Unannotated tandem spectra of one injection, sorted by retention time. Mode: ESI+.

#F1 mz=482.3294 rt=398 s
m/e	Height
341.304	999
342.307	227
310.308	156
285.277	104
363.977	72
314.066	71
153.083	69
109.099	67
159.001	67
173.016	66

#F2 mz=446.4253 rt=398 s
m/e	Height
384.382	999
385.385	161
340.351	146
368.851	124
341.085	114
296.321	112
161.125	110
264.912	106
354.902	106
146.112	104

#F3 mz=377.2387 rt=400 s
m/e	Height
375.255	999
76.025	475
232.077	425
375.391	411
222.029	390
291.875	390
311.775	369
119.026	354
248.937	354
104.992	347

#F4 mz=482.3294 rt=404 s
m/e	Height
341.301	999
342.305	220
310.305	134
173.017	45
311.311	37
95.077	33
179.171	27
223.948	27
298.906	26
111.986	26

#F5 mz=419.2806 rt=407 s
m/e	Height
419.274	999
171.058	94
199.090	92
293.135	64
201.194	57
130.084	56
321.150	54
366.151	52
250.178	51
244.058	49

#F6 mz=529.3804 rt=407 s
m/e	Height
341.301	999
247.207	790
133.059	505
119.046	465
342.303	453
184.072	389
125.093	372
249.263	372
473.294	354
343.308	343

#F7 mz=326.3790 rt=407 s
m/e	Height
326.375	999
186.214	811
171.031	400
137.009	363
111.072	321
156.913	315
170.971	303
213.948	285
316.992	285
123.111	254

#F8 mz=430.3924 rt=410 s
m/e	Height
311.291	999
312.294	225
284.110	135
413.203	127
113.957	123
230.954	123
372.164	121
285.006	118
212.168	112
370.159	108

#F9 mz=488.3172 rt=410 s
m/e	Height
445.263	999
176.992	529
292.154	262
186.135	257
358.042	257
429.138	257
180.995	252
264.261	252
370.875	252
397.990	247

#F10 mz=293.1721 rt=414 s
m/e	Height
154.935	999
104.103	395
273.161	383
118.911	354
184.978	354
271.067	349
229.077	279
136.925	273
269.187	267
140.911	250

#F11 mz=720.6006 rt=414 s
m/e	Height
184.067	999
399.212	126
659.288	119
185.071	117
394.106	117
666.496	117
120.103	106
379.275	97
624.353	93
339.157	88

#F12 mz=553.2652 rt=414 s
m/e	Height
551.355	999
550.628	479
184.068	447
551.633	341
356.008	304
277.897	295
268.166	267
104.101	262
238.956	262
463.242	262

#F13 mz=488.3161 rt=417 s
m/e	Height
445.264	999
194.998	447
427.249	414
446.278	309
131.940	304
268.975	272
237.872	267
338.347	262
326.959	258
365.302	253

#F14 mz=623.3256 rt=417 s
m/e	Height
283.019	999
203.050	446
443.252	418
357.054	396
461.265	392
265.002	364
341.304	350
293.169	303
95.079	250
342.309	239

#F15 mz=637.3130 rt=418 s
m/e	Height
581.243	999
393.080	591
582.245	372
637.305	352
525.176	273
583.243	206
340.156	202
628.191	150
249.169	146
393.751	146

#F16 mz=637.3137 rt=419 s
m/e	Height
581.240	999
525.176	488
582.243	362
393.080	225
526.186	218
337.018	164
583.240	153
339.154	147
582.116	132
477.223	123

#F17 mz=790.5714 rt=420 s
m/e	Height
605.552	999
184.068	482
606.555	312
352.290	277
607.551	269
265.253	254
399.217	219
339.274	214
399.305	193
203.163	167

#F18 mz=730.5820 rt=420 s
m/e	Height
339.288	999
399.215	862
340.292	407
184.070	381
392.287	292
294.314	289
338.278	289
591.564	270
339.342	233
353.284	229

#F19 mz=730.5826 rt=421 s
m/e	Height
399.214	999
339.288	532
184.067	319
400.223	276
401.228	239
340.290	226
392.287	219
313.177	187
308.317	150
307.312	141

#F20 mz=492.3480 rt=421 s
m/e	Height
320.327	999
155.001	367
338.337	323
418.309	301
104.103	246
221.916	228
321.330	228
124.008	213
474.344	202
322.349	198

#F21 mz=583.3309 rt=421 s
m/e	Height
270.271	999
316.082	408
581.583	377
274.020	364
371.259	364
519.326	364
95.081	352
136.925	352
269.011	346
159.001	333

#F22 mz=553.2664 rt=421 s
m/e	Height
550.625	999
367.315	942
265.135	873
217.120	747
136.930	655
217.094	620
159.006	609
529.477	609
282.075	586
409.849	574

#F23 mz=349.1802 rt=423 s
m/e	Height
184.066	999
264.879	645
130.996	572
158.963	572
292.113	552
166.054	541
122.036	520
237.099	510
197.011	500
132.996	489

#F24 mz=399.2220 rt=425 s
m/e	Height
159.003	999
313.181	208
314.186	156
160.005	135
109.017	117
311.300	97
201.121	90
312.165	87
241.018	84
347.152	84

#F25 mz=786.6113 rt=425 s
m/e	Height
184.068	999
605.548	434
399.215	251
603.533	204
606.553	197
415.186	166
332.838	137
681.255	112
274.106	110
603.071	110

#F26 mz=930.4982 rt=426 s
m/e	Height
553.252	999
554.266	172
399.219	120
355.925	89
555.272	84
714.512	82
553.980	80
476.292	79
659.298	77
556.272	75

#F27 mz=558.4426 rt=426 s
m/e	Height
558.435	999
371.251	381
347.163	291
400.307	281
355.970	277
533.940	272
371.373	263
104.099	241
389.765	241
501.300	241

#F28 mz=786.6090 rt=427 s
m/e	Height
184.068	999
605.549	427
185.069	241
399.214	217
603.539	115
415.191	99
606.544	99
589.237	97
324.664	84
543.327	84

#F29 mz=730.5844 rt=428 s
m/e	Height
339.286	999
399.212	458
392.297	327
184.069	307
337.268	285
400.222	262
589.543	248
402.216	193
529.536	181
590.541	176

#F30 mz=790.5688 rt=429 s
m/e	Height
605.551	999
184.070	895
606.549	387
607.550	264
351.272	194
562.777	185
604.542	185
356.158	180
123.067	177
603.532	177

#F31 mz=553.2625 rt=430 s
m/e	Height
553.256	999
550.622	530
551.638	327
550.477	277
431.226	224
434.227	224
492.387	217
125.944	210
184.059	195
367.920	188

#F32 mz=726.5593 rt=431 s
m/e	Height
339.286	999
666.487	468
392.295	447
307.292	409
667.498	375
184.069	362
529.037	253
133.083	249
401.231	249
568.284	240

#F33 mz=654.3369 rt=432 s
m/e	Height
637.303	999
581.240	850
138.049	409
107.965	386
236.123	364
439.003	353
544.227	348
346.319	320
581.310	320
122.091	304

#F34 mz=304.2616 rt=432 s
m/e	Height
137.004	999
171.018	474
72.902	359
113.049	359
118.836	359
121.010	352
210.072	352
130.050	345
125.064	316
285.167	309

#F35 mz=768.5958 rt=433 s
m/e	Height
184.067	999
437.190	690
185.071	244
241.098	244
709.500	241
272.110	179
264.265	160
765.849	160
132.091	157
170.005	157

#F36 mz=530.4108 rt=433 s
m/e	Height
228.228	999
229.237	165
391.078	111
415.288	108
307.888	92
119.077	87
371.266	87
313.192	84
365.196	84
106.988	83

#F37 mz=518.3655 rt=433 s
m/e	Height
347.348	999
346.343	491
367.058	354
193.785	325
353.266	325
110.088	320
364.356	320
168.044	314
223.053	314
347.045	314

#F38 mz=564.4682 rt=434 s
m/e	Height
270.272	999
462.354	412
480.439	412
300.245	400
434.405	381
413.057	369
167.975	357
352.873	345
382.257	345
397.153	339

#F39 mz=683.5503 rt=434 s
m/e	Height
353.264	999
354.270	490
243.030	302
151.850	298
259.166	270
189.051	257
516.166	257
355.269	252
133.078	247
156.985	247

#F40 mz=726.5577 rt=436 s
m/e	Height
337.268	999
339.284	781
184.070	549
666.489	421
585.516	395
542.487	386
361.279	183
391.287	183
589.556	183
265.249	180

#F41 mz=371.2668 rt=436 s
m/e	Height
362.252	999
252.155	939
231.139	923
164.106	908
267.144	863
209.021	848
234.249	848
310.908	833
362.752	818
268.254	802

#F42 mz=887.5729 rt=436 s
m/e	Height
627.533	999
628.538	500
554.271	329
553.260	301
885.549	254
361.270	246
193.013	230
203.200	230
413.147	226
558.777	218

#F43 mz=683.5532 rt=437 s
m/e	Height
353.262	999
349.183	307
354.268	247
625.372	179
614.391	173
312.154	166
254.134	163
568.269	163
454.762	157
351.186	154

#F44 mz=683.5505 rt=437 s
m/e	Height
353.263	999
350.182	301
430.801	182
55.949	177
354.265	173
214.082	142
148.117	138
373.216	138
350.251	126
431.288	124

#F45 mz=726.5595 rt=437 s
m/e	Height
337.273	999
666.481	849
585.522	656
339.285	638
338.275	596
667.487	530
340.285	481
586.519	457
668.495	391
466.710	379

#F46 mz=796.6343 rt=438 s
m/e	Height
184.069	999
794.593	240
639.859	211
607.543	204
175.128	191
186.120	182
207.993	182
334.234	182
385.887	182
438.191	178

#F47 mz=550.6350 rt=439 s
m/e	Height
119.081	999
518.347	851
217.094	827
395.481	802
333.223	765
251.151	740
490.367	740
446.219	716
364.736	691
521.178	679

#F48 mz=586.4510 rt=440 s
m/e	Height
256.259	999
584.581	942
270.274	744
94.059	584
141.157	565
306.691	556
343.241	556
570.809	547
465.340	537
222.050	500

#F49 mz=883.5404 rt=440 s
m/e	Height
553.253	999
283.013	515
554.258	500
627.538	468
557.789	320
421.372	246
865.055	246
341.301	226
603.510	211
605.531	211

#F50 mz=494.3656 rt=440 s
m/e	Height
322.344	999
340.356	270
323.345	265
341.349	199
313.202	186
460.234	163
322.381	158
142.021	155
95.077	150
301.989	150

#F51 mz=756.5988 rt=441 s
m/e	Height
184.069	999
339.284	380
615.565	337
292.096	254
94.119	238
389.259	238
420.315	234
186.071	230
415.414	230
290.304	226

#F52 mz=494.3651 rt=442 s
m/e	Height
340.351	999
322.344	462
323.352	347
137.093	319
211.997	310
171.063	296
330.119	287
387.233	282
224.145	278
442.207	273

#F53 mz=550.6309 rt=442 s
m/e	Height
550.625	999
180.955	224
263.128	224
488.246	224
120.086	205
372.283	205
476.892	205
208.926	201
359.233	197
404.126	197

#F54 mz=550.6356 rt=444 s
m/e	Height
119.078	999
115.956	488
399.289	466
133.095	444
239.132	444
354.681	444
480.884	437
525.383	437
210.038	429
411.172	422

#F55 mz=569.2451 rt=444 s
m/e	Height
569.247	999
257.718	331
145.084	327
482.526	307
222.997	298
393.656	293
298.328	279
566.931	274
423.294	250
371.259	245

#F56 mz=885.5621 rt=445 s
m/e	Height
553.254	999
628.526	511
627.535	488
554.256	300
341.298	268
555.271	214
234.920	211
283.014	207
284.021	204
644.573	204

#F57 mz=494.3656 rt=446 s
m/e	Height
322.340	999
173.076	337
261.153	337
492.788	337
322.142	326
303.172	320
172.952	314
97.090	298
179.038	298
181.900	292

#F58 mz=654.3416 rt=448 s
m/e	Height
637.303	999
581.240	907
544.186	582
638.313	527
369.180	484
204.083	472
607.217	447
599.247	441
138.049	423
448.252	386

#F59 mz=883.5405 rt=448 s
m/e	Height
553.253	999
554.255	836
283.012	749
555.259	640
627.541	456
344.998	320
731.072	315
557.151	299
510.307	293
487.784	271

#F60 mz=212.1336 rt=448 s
m/e	Height
97.982	999
130.995	720
131.926	672
88.980	605
176.119	605
183.086	586
95.077	567
114.027	519
159.006	509
184.099	500

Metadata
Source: Homo sapiens
Instrument: maXis
Study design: Longitudinal sputum samples from cystic fibrosis patients were analysed by LC-MS/MS to see how pulmonary exacerbations change the sputum metabolome. Samples come from several patients across clinical states (exacerbation, treatment, post-treatment, stable).
Sample: extract: ethyl acetate then methanol; clinical group: cystic fibrosis; material: sputum
Dataset: Old Sputum Longitudinal
